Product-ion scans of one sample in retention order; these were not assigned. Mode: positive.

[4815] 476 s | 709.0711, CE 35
283.051,100
285.048,65
177.044,64
336.055,24
338.050,22
89.060,17
179.041,10
461.735,10
411.999,10
438.992,9
463.009,9
433.020,9
645.844,8
230.047,8
517.667,8
414.759,8
135.180,8
212.222,8
86.026,8

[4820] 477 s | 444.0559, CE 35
86.096,100
177.043,80
363.296,69
317.312,67

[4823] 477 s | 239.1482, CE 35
86.060,100
70.065,74
187.975,66
73.028,63
63.038,63
127.086,62
218.206,62
85.009,58

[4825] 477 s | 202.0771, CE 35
202.077,100
60.000,3
56.903,3

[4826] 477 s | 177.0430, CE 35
153.936,100
135.926,68
113.073,47
145.064,46
161.067,46
111.864,42

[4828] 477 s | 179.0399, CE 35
73.028,100
136.021,91
96.896,70
164.039,70

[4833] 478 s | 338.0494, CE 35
173.463,100
100.791,8
69.543,8
67.483,7
305.396,7
97.165,7
161.131,7
95.653,7
320.207,7
118.338,7
71.593,7
104.452,6

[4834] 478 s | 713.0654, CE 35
285.048,100
287.045,57
283.051,36
179.041,28
177.044,25
338.051,22
340.048,15
89.060,11
305.917,9
686.900,9
706.921,8
399.250,8
566.227,8
342.044,8
133.085,8
378.185,8
525.638,8
497.168,7
186.778,7
175.987,7
96.131,7

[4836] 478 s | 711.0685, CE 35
285.048,100
283.051,77
177.044,39
89.060,37
133.086,35
179.041,35
338.051,32
287.044,29
336.054,20
340.048,16
529.781,15
555.036,13
177.112,13
325.169,13
87.044,12
328.365,12

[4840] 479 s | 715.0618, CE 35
287.045,100
285.048,94
179.041,83
289.041,45
177.044,41
338.051,40
340.048,38
234.041,36
411.437,26
505.929,26
89.060,26
176.878,24
591.716,23
220.059,23

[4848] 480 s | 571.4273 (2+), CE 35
173.463,100
133.085,39
177.111,17
558.266,16
975.939,15
855.518,15
732.046,14
652.301,14
823.648,14
217.400,14
678.404,14
274.134,14
632.489,13
270.649,13
162.343,12
181.765,12
123.914,11
112.347,11
159.245,11
136.678,10
140.364,10

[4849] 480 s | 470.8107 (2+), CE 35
489.806,100
318.792,89
147.357,68
147.367,65
173.465,59
173.458,56
363.789,54
147.348,45
147.437,42
727.176,42
528.020,39
898.621,37
235.569,35
359.045,34
135.210,31
161.909,30
172.434,30
147.330,29
147.375,29
191.567,26
155.641,25
147.340,25
141.349,24
136.944,24
133.767,23
101.453,21
135.575,21
113.153,20

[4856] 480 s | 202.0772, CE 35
202.077,100
59.921,3
53.050,3

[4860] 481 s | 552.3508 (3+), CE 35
535.455,100
147.354,97
221.137,86
173.463,80
147.363,73
177.111,67
1106.726,66
729.750,56
827.081,55
235.495,54
547.201,49
258.221,46
147.336,43
209.030,43
258.955,43
147.372,41
144.697,41
148.712,38
157.537,37
147.346,35
147.319,34
136.710,34
139.209,33

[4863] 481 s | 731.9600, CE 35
89.060,100
133.086,71
87.044,30
309.191,26
367.789,25
221.139,25
298.878,25
105.071,25
634.620,24
144.048,23
131.883,22

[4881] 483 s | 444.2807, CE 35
171.149,100
72.080,92
70.065,69
297.999,60
108.851,57
180.913,56
377.679,54
89.010,51

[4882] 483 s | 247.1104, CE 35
70.065,100
105.847,8
247.110,8
120.093,8
111.082,6

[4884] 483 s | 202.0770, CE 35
202.077,100
167.182,3
84.101,3
105.854,3
144.911,3
117.941,3

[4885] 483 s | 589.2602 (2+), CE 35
296.123,100
173.456,79
173.466,77
367.161,74
424.182,69
244.129,45
589.263,30
571.249,25
885.752,18
328.506,18
268.128,17
499.567,17
517.536,17
612.808,17
281.904,17
343.201,16
665.658,15
249.543,15
146.954,13
122.554,12
109.138,11
110.038,11
125.599,11
133.328,10
112.715,10
110.387,8

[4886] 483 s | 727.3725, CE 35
339.168,100
538.266,82
481.242,82
254.151,76
282.146,76
410.205,75
183.077,53
609.301,44
89.060,37
518.232,32
343.707,26
476.227,26
162.806,24
284.131,24

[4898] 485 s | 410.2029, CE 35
70.065,100
296.122,25
212.139,19
181.061,11
138.962,11
286.096,10
364.134,10
390.851,10

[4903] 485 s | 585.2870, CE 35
585.286,100
379.160,13
436.182,11
387.223,11
347.381,11
181.061,9
567.274,8
417.139,8
89.059,8
81.997,8
430.827,8
274.788,7
361.147,7

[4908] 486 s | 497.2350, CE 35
497.235,100
418.433,7
251.048,5
133.920,5

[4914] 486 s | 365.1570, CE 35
365.157,100
287.722,14
123.037,11
223.956,10
295.799,10

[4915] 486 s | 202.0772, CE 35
202.077,100
72.044,3
76.920,3
189.977,3

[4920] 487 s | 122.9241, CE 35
81.044,100
95.060,84
109.127,58
67.889,47

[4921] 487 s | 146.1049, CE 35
87.063,100
86.060,56
129.085,13
60.055,13
129.078,3

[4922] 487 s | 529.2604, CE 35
284.159,100
86.096,91
312.155,69
383.193,51
501.226,50
124.922,46
417.891,44
451.448,42
399.676,39
269.190,37
352.800,37
256.755,36
233.266,35

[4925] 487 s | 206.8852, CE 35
122.924,100
180.156,22
116.135,21
54.040,20
167.905,19

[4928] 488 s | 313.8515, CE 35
70.065,100
170.155,92
307.172,78
281.271,77

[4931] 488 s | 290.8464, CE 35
122.924,100
173.457,28
173.466,18
268.090,10
81.708,9
130.830,9
62.621,9
58.497,8
98.844,8
232.470,8

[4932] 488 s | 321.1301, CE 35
321.130,100
215.270,20
118.048,18
64.055,18
83.109,17
218.074,17
150.971,17

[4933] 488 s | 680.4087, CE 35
680.409,100
495.265,23
439.203,16
89.059,14
663.451,14
87.044,9
551.330,8
606.482,8
184.188,7
299.693,7
286.751,7
169.161,7
243.027,7
93.964,6
110.918,6

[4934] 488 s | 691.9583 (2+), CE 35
147.360,100
173.461,93
147.368,59
147.351,53
691.956,52
147.379,51
731.841,41
147.341,40
451.884,39
729.561,39
786.598,38
348.322,36
558.591,36
243.431,34
223.611,33
210.390,32
193.702,31
193.734,31
136.181,29
135.291,29
133.085,28
131.600,27
126.684,27
122.250,22

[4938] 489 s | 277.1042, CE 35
124.922,100
157.049,81
277.104,56
122.925,35
63.034,28
185.919,24

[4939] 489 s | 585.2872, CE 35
585.287,100
139.996,8
327.732,6
517.549,6
276.701,6
330.064,6

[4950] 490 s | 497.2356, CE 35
497.235,100
70.008,4
81.992,4
313.287,4
350.007,3

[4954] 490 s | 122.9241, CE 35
85.309,100
106.976,74
92.706,71
77.730,70
87.333,70
89.137,69
53.571,62
76.497,61

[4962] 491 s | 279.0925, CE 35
220.060,100
171.964,57
87.994,54
222.780,54

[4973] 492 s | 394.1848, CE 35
195.122,100
394.185,83
318.808,73
110.095,64
258.283,64
348.336,61
110.983,60

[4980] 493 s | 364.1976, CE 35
364.197,100
217.129,32
120.080,30
166.085,25
305.149,25
112.076,19
100.075,18
158.080,15
315.736,12
125.108,12
193.014,12
346.976,11
333.042,10
208.983,10

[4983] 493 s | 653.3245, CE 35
226.118,100
89.059,76
155.080,72
254.114,67
169.132,64
133.086,63
382.170,63
558.011,61
293.875,60
301.149,54
615.660,54
236.256,51
126.024,45
115.954,44
183.089,42

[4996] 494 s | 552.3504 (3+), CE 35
173.458,100
177.112,26
173.467,25
861.146,23
221.138,22
1148.413,21
915.050,21
1310.236,20
650.830,20
541.543,20
332.134,18
259.132,18
290.520,17
138.582,15
140.024,13

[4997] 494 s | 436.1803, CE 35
436.179,100
392.153,26
120.080,24
286.965,10
421.358,10
325.843,9
71.078,9
86.025,9

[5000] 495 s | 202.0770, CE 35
202.077,100
95.060,4
102.091,4
75.025,3
70.065,3
80.951,3
104.127,3

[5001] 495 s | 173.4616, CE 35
156.120,100
57.088,90
140.063,86
82.072,83

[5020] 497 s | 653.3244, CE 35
133.085,100
301.150,90
254.112,85
570.476,56
526.676,53
138.819,52
94.938,48
89.059,48
265.206,48
353.181,47
508.313,47
316.784,47
415.985,46
471.767,46
144.852,45
96.931,43

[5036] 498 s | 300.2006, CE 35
70.065,100
115.086,98
256.176,75
72.081,69
100.075,50
98.060,49
267.144,46
202.059,41
271.178,40
69.987,36

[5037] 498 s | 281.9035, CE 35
90.976,100
260.147,86
139.909,84
132.160,78

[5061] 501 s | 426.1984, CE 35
70.065,100
228.133,31
296.121,23
188.002,20
87.879,20
171.846,17
162.826,17

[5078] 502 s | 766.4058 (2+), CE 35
173.459,100
173.468,19
497.234,14
750.449,12
298.138,12
499.190,10
270.144,10
851.517,10
448.767,10
148.066,9
238.813,8
153.712,8
188.784,8
138.094,7
143.940,7
145.035,7
146.142,7
130.137,6

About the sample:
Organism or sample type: Homo sapiens
MS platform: Obitrap ID-X Tribrid
Time: 790 days post-mortem
Material: tibial bone
Decomposition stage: Skeletonised
Clinical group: deceased body donor
Method: HILIC, positive ESI, metabolomics
Data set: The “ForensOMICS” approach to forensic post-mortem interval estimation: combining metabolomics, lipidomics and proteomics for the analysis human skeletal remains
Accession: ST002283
